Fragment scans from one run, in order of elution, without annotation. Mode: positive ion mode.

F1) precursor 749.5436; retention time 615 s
551.3541:2 609.3890:3 689.4202:4 690.4118:2 691.3957:3 703.4528:2 711.4506:2 715.4415:3 716.4255:2 717.4241:2 729.4539:5 731.4381:2 747.5244:34 749.5417:100

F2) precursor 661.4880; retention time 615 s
655.9139:1 659.4551:12 661.4860:100

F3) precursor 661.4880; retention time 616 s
659.4689:14 661.4864:100

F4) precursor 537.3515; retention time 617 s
479.3327:1 535.3484:16 535.3864:25 537.3525:100

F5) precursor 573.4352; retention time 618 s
571.4032:23 573.4326:100

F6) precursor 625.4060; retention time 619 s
330.2766:1 331.2800:2 361.2340:69 362.2372:15 363.2404:1 625.4057:100

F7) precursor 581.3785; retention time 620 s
287.1613:8 288.1650:1 317.1751:2 317.2079:38 318.2114:8 319.2155:1 581.3799:100

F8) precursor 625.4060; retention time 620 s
361.2339:100 623.4338:6 625.4097:31

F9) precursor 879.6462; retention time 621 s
115.0852:2 185.9955:1 240.7295:1 249.2238:1 340.2321:1 345.0128:1 393.2199:1 447.1844:1 808.8384:1 816.4437:1 827.5110:1 867.8817:1 877.5141:11 879.6360:100

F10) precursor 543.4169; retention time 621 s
541.1199:9 541.3661:30 543.4221:100

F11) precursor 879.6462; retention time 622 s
833.4681:2 879.6358:100

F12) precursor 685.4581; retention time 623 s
655.5112:2 683.4391:88 685.4593:100

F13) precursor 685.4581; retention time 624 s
419.2766:6 449.2845:3 487.3618:5 623.4132:2 625.3811:6 626.3805:3 627.3853:3 639.4434:2 651.4019:4 661.4447:5 665.4434:5 683.4466:7 683.4897:6 685.4607:100

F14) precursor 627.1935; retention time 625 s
429.3192:6 625.4227:89 627.1932:100

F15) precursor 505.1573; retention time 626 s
491.1245:1 502.8485:6 503.1579:1 503.3560:17 503.4044:17 505.1565:100

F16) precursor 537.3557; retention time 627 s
287.1607:13 535.3441:36 535.3995:100

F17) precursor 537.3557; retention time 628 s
287.1617:100 311.2558:23 327.2517:18 341.2655:34 365.1839:33 369.2979:18 475.3331:39 475.3808:30 477.3491:29 479.3250:21 503.3684:50 517.3328:27 517.3866:18 535.4017:69

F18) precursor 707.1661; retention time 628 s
67.0686:1 143.0005:1 196.0198:1 204.8546:1 217.7912:1 251.2959:1 256.0577:2 256.2365:1 289.8587:1 419.3479:1 435.7408:1 509.0576:1 705.4896:12 707.1674:100

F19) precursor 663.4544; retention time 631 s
379.2628:4 423.2902:8 424.2938:5 449.2859:6 543.3851:6 545.1526:7 601.2150:16 601.3940:5 602.2161:5 605.3950:5 629.4345:6 643.4377:6 661.4519:24 663.4453:100

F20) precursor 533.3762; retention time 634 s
269.2083:31 270.2131:2 287.1609:3 378.2577:1 531.3593:31 531.4142:57 531.8678:3 533.3728:100

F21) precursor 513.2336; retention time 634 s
259.1702:4 303.1818:4 421.2980:5 467.2359:3 475.3390:2 485.2417:19 486.2469:2 493.2182:2 503.2520:53 504.2536:5 511.3386:44 511.3975:71 513.2378:100

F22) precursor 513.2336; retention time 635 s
317.2098:3 341.2664:4 355.2806:5 359.2176:4 361.2339:4 429.2609:5 453.3316:3 467.2302:6 475.3319:4 485.2408:36 493.2168:6 503.2518:100 511.3963:13 513.2398:36

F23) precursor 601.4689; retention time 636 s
443.3327:1 598.8995:11 599.3901:36 599.9001:8 601.4659:100

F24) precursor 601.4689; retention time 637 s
317.1738:1 333.1685:1 443.3340:2 461.3255:1 487.3607:1 541.3910:3 567.3583:1 567.4153:1 581.3987:2 598.3972:1 598.8987:2 599.3887:18 599.9008:19 601.4714:100

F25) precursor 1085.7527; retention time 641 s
1083.7719:22 1085.7529:100

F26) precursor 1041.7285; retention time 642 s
1039.7460:23 1041.7263:100

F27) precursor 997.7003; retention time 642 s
995.7195:18 997.6998:100

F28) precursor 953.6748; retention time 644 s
951.6932:4 953.6732:100

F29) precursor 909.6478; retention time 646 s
909.6464:100

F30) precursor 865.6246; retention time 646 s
865.6210:100

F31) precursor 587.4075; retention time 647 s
58.0443:2 103.1420:2 241.7757:2 255.1770:2 279.1944:4 301.1386:2 321.2433:5 353.2471:24 391.2260:4 447.2878:18 585.0638:8 585.2039:21 585.4161:76 587.4145:100

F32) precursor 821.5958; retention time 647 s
821.5945:100

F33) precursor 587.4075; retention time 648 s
287.1623:6 313.2143:6 317.2081:6 353.2447:13 361.2303:7 375.2488:5 390.2941:6 447.2894:7 527.3829:9 529.1308:8 571.1642:5 585.2016:36 585.4779:19 587.4075:100

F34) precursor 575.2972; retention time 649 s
570.8192:1 573.4199:12 575.2975:100

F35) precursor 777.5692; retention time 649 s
777.5674:100

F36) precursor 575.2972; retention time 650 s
176.9007:30 207.7532:20 291.1928:22 306.8347:22 311.2557:37 374.3036:19 375.3019:40 379.1515:30 433.1622:38 517.3862:55 519.2331:100 559.3784:80 573.4282:58 575.3052:72

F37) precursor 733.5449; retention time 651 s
90.0301:2 98.1335:2 100.8791:2 166.1989:2 207.1368:2 230.8388:2 277.2032:2 283.2639:5 291.6834:3 319.1214:2 469.5353:2 711.9141:2 731.4773:14 733.5479:100

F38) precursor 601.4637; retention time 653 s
566.4174:3 601.4643:100

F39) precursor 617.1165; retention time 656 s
343.1894:2 615.4834:74 617.1176:100

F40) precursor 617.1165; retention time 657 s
580.4320:3 583.4587:2 597.4059:2 615.4799:100 617.1182:20

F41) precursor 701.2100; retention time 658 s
83.0880:2 85.9156:2 135.0055:2 186.1774:2 197.8340:2 292.9728:2 500.5109:2 685.3539:2 690.6775:2 699.4714:57 701.2115:100

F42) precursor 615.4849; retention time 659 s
580.4332:1 610.4910:1 612.9269:1 613.4590:12 615.4806:100

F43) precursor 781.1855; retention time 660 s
53.9285:3 61.0513:3 63.0516:3 99.0191:3 127.9746:3 167.1730:3 191.9958:3 214.8091:3 356.0614:3 709.3859:3 723.7719:4 779.5070:28 781.1862:100

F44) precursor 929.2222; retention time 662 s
62.9898:4 112.0956:4 312.9839:4 403.7922:4 472.0399:4 506.1897:4 583.7903:4 616.6312:4 636.9716:4 651.2374:6 792.8227:4 910.7681:3 927.5690:20 929.2225:100

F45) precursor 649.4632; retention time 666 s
385.2918:100 386.2953:19 647.4464:6 649.4649:51

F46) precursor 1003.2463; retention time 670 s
126.9921:3 254.9633:3 301.8376:3 400.2952:3 444.1278:3 472.8337:3 644.1932:3 714.7052:4 762.6377:3 773.2078:3 851.7883:5 1000.6228:7 1001.6334:15 1003.2430:100

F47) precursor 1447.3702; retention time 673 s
392.9289:82 490.0672:75 577.6742:91 829.2184:98 930.7403:93 1225.2936:91 1351.3057:100

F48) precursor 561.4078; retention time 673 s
287.1615:5 297.2395:55 298.2427:6 462.4276:1 499.4818:2 559.1292:2 559.4017:12 561.4089:100

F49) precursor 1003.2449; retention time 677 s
123.0802:5 205.9778:5 219.1745:7 257.1222:5 295.2604:5 345.3234:5 363.0660:6 401.9982:5 500.9363:5 600.7640:5 601.6160:5 778.5766:4 1001.6288:21 1003.2405:100

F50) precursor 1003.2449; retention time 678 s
414.8687:32 509.7760:38 529.2095:33 681.8766:39 847.5349:57 848.5552:37 929.5786:48 943.5837:76 945.6046:42 957.6171:66 965.3433:100 965.5873:63 983.5967:90 985.6559:32

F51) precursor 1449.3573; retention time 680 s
1436.3176:100 1437.3291:59

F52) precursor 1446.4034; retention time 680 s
435.7938:18 545.9327:19 1033.1578:25 1225.3051:25 1333.2158:20 1403.9940:100 1404.9836:96 1406.0143:39 1434.3451:40

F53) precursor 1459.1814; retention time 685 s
91.0570:25 149.0449:15 167.0552:71 221.0834:13 225.0425:30 227.0230:15 239.0946:100 240.0961:17 299.0607:40 300.0609:14 355.0702:22 359.0272:32 360.0289:16 418.9923:15

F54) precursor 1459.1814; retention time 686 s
1071.9080:22 1085.9683:21 1145.9355:20 1159.9791:52 1160.9723:20 1174.0402:32 1233.9976:28 1248.0521:100 1249.0476:45 1262.1024:18 1323.0712:16 1336.1202:80 1337.1183:45 1404.0090:18

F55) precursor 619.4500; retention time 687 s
355.2812:100 356.2837:13 617.4487:8 619.4517:66

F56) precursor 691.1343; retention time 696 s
283.2631:2 313.1416:5 314.1431:2 339.2323:6 340.2360:3 343.1305:1 345.0386:2 356.1907:3 371.1613:2 688.5405:5 689.2936:2 689.4517:4 689.5185:4 691.1356:100

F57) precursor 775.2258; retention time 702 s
134.1697:4 168.9789:3 189.9564:3 255.1518:5 365.0937:4 413.2891:3 414.2391:3 435.9999:3 586.9210:3 706.7250:4 763.7054:4 773.3240:7 773.4998:15 775.2274:100

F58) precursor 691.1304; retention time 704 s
80.9479:6 164.9203:6 307.0537:6 371.0643:7 371.1608:22 400.7809:6 433.3021:7 474.3660:6 477.2245:8 549.4860:10 558.9305:7 560.5674:6 689.5148:23 691.1342:100

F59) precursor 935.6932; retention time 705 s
121.0075:7 122.0376:6 238.2449:7 274.2655:7 303.1463:6 311.2946:11 339.9844:7 480.8326:7 520.9584:7 540.6940:7 544.7390:7 781.0323:7 920.8715:6 935.7070:100

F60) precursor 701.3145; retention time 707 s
111.8740:6 139.9616:5 186.2211:21 258.7843:5 302.1679:5 331.2281:5 359.1887:5 429.2899:5 441.3954:5 559.4360:8 586.2474:6 657.9615:5 699.4167:14 701.3134:100

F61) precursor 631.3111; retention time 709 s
208.1698:3 278.1152:4 306.1453:4 325.2726:4 352.1505:3 380.1829:5 399.0176:3 465.1041:4 467.1183:5 468.1219:4 489.3188:8 551.3520:16 613.3135:5 631.3196:100

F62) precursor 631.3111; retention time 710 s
380.1839:5 489.3174:34 490.3189:5 525.2590:7 551.3542:100 552.3584:18 613.3114:34 614.3152:7

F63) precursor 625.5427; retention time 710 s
305.2955:4 333.2892:12 349.2851:3 351.3000:100 352.3076:10 369.3103:39 370.3135:5 387.3209:3 581.2451:4 606.2692:6 607.2375:4 607.5403:38 608.5435:10 615.2766:3

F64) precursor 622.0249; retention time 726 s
245.7555:3 393.9699:8 413.9766:3 455.9849:6 477.9905:17 503.8154:3 540.0049:100 541.0096:12 558.0156:12 603.1590:3 603.2834:3 622.0258:5

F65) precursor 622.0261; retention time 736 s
80.0684:7 114.1486:7 119.0249:7 161.8841:7 315.7103:7 360.8560:8 417.9598:7 418.2748:9 431.7403:7 474.7798:8 476.7399:8 506.0235:8 540.0060:14 622.0289:100

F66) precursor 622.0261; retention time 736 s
293.0822:6 349.9669:4 390.6586:4 393.9667:7 415.9697:6 455.9838:5 457.9814:4 475.9926:9 477.9875:19 492.1239:4 540.0051:100 541.0089:12 558.0103:13 603.1533:4

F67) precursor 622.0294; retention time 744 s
178.7798:3 267.2151:3 305.9641:4 412.1044:3 430.0473:3 455.9825:8 464.2109:4 475.9886:6 477.9892:16 478.9838:6 540.0054:100 541.0057:11 557.2358:4 558.0129:11

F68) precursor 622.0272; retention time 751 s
212.8339:3 251.2959:3 258.2972:4 283.2245:4 393.9687:7 411.3304:3 413.9709:4 432.2076:4 455.9831:7 475.9881:7 477.9882:21 540.0047:100 541.0068:11 558.0140:9

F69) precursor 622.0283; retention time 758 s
162.9115:3 226.7464:4 248.0907:3 317.9430:4 344.0480:4 455.9855:11 475.9931:4 477.9861:19 540.0046:100 541.0070:12 546.6422:4 558.0158:12 584.9772:4

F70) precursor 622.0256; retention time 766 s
307.9069:4 331.9523:4 340.0985:6 349.2022:4 415.9730:6 454.0798:4 455.9884:8 464.0163:4 475.9955:6 477.9896:19 499.3627:4 540.0044:100 541.0098:11 558.0189:18

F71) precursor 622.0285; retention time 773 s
166.0488:3 186.9294:3 262.1708:3 393.9681:5 415.9664:6 431.8808:4 455.9846:8 458.2659:3 475.9900:6 477.9880:18 540.0047:100 541.0035:9 558.0135:11

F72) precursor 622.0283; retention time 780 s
194.8537:4 268.0229:5 299.0267:4 338.3825:4 352.0612:4 393.9690:6 455.9866:8 475.9937:5 477.9880:22 530.9291:4 540.0048:100 541.0094:14 549.3296:4 558.0172:11

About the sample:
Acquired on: LTQ Orbitrap Elite
Run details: run type: blank; method: HCD 25 fragmentation
Project: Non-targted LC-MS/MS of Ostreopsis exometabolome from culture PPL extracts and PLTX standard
